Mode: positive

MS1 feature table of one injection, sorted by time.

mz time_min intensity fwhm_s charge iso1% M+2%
608.397 7.60 1.7e1 2 - - -
330.246 7.60 1.6e1 3 - - -
121.101 7.60 1.3e1 4 - - -
107.088 7.60 1.2e1 13 - - -
1103.428 7.60 1.2e1 3 - - -
713.347 7.61 4.7e1 5 - - -
167.138 7.61 3.3e1 4 - - -
171.100 7.61 2.6e1 5 - - -
426.152 7.61 2.2e1 3 - - -
377.285 7.61 1.9e1 4 - - -
597.274 7.61 1.4e1 4 - - -
614.234 7.61 1.2e1 4 - - -
268.053 7.61 1.1e1 4 - - -
301.241 7.62 3.6e1 4 - - -
125.100 7.62 1.6e1 3 - - -
305.081 7.62 1.2e1 5 - - -
257.218 7.63 3.2e1 3 - - -
110.020 7.63 1.8e1 9 - - -
599.275 7.65 3.7e1 5 - - -
159.964 7.65 1.1e1 4 - - -
130.012 7.66 1.5e1 5 - - -
115.962 7.66 1.1e1 6 - - -
601.278 7.67 1.8e1 5 - - -
270.080 7.69 3.4e1 4 - - -
128.957 7.69 3.3e1 8 - - -
105.072 7.69 2.4e1 5 - - -
121.105 7.69 2.2e1 4 - - -
180.145 7.70 7.3e1 5 - - -
453.245 7.70 7.3e1 6 - - -
137.133 7.70 4.5e1 4 - - -
135.115 7.70 3.4e1 5 - - -
154.980 7.70 1.4e1 4 - - -
237.140 7.70 5.1e1 5 - - -
119.089 7.70 4.4e1 4 - - -
273.071 7.70 3.3e1 7 - - -
133.103 7.72 3.5e1 8 - - -
239.071 7.72 2.6e1 4 - - -
115.965 7.73 1.1e1 3 - - -
130.009 7.75 1.8e1 4 - - -
128.956 7.79 4.6e1 5 - - -
171.991 7.80 1.6e1 7 - - -
143.042 7.80 1.2e1 7 - - -
169.977 7.81 2.1e1 5 - - -
186.956 7.82 4.5e1 9 - - -
141.961 7.82 3.3e1 6 - - -
100.511 7.83 1.5e1 7 - - -
241.879 7.86 1.6e1 8 - - -
112.018 7.86 4.0e1 19 1 13 -
158.002 7.86 3.4e1 5 - - -
680.219 7.91 3.7e1 6 - - -
127.042 7.92 1.4e1 4 - - -
602.305 7.93 5.4e1 4 - - -
505.243 7.93 4.5e1 6 - - -
679.215 7.93 2.7e1 6 - - -
739.115 7.93 1.5e1 3 - - -
681.211 7.93 1.4e1 4 - - -
302.239 7.94 3.3e1 3 - - -
682.223 7.94 3.1e1 6 - - -
684.202 7.94 2.2e1 4 - - -
618.187 7.94 1.2e1 4 - - -
565.255 7.96 3.6e1 5 - - -
1222.442 7.96 1.6e1 4 - - -
469.255 7.96 1.2e1 3 - - -
445.268 7.96 1.1e1 5 - - -
1186.569 7.96 1.1e1 3 - - -
312.107 7.97 1.8e1 3 - - -
171.988 7.97 1.3e1 5 - - -
547.246 7.97 5.3e1 5 - - -
513.249 7.97 5.2e1 3 - - -
605.250 7.97 3.2e1 4 - - -
637.187 7.97 2.5e1 6 - - -
569.280 7.98 3.0e1 6 - - -
605.232 7.98 2.8e1 4 - - -
486.252 7.99 1.7e1 5 - - -
102.019 7.99 1.4e1 11 - - -
159.962 8.00 1.4e1 4 - - -
171.991 8.01 1.5e1 7 - - -
186.955 8.03 4.2e1 16 - - -
112.019 8.03 4.0e1 22 - - -
182.967 8.03 1.5e1 4 - - -
158.004 8.05 4.3e1 5 - - -
112.961 8.06 1.9e1 3 - - -
169.975 8.06 1.5e1 5 - - -
141.959 8.08 3.8e1 4 - - -
130.012 8.08 2.0e1 16 - - -
159.967 8.08 1.9e1 3 - - -
145.938 8.08 1.5e1 4 - - -
154.989 8.08 1.5e1 4 - - -
102.024 8.09 1.6e1 7 - - -
111.989 8.12 2.5e1 24 - - -
111.524 8.12 1.8e1 8 - - -
102.015 8.12 1.7e1 5 - - -
1461.446 8.12 1.5e1 3 - - -
158.002 8.15 3.9e1 16 - - -
182.969 8.15 1.4e1 5 - - -
110.022 8.18 2.7e1 46 - - -
115.969 8.19 2.0e1 19 - - -
100.512 8.20 2.0e1 25 - - -
141.962 8.21 3.8e1 8 - - -
139.993 8.21 2.0e1 5 - - -
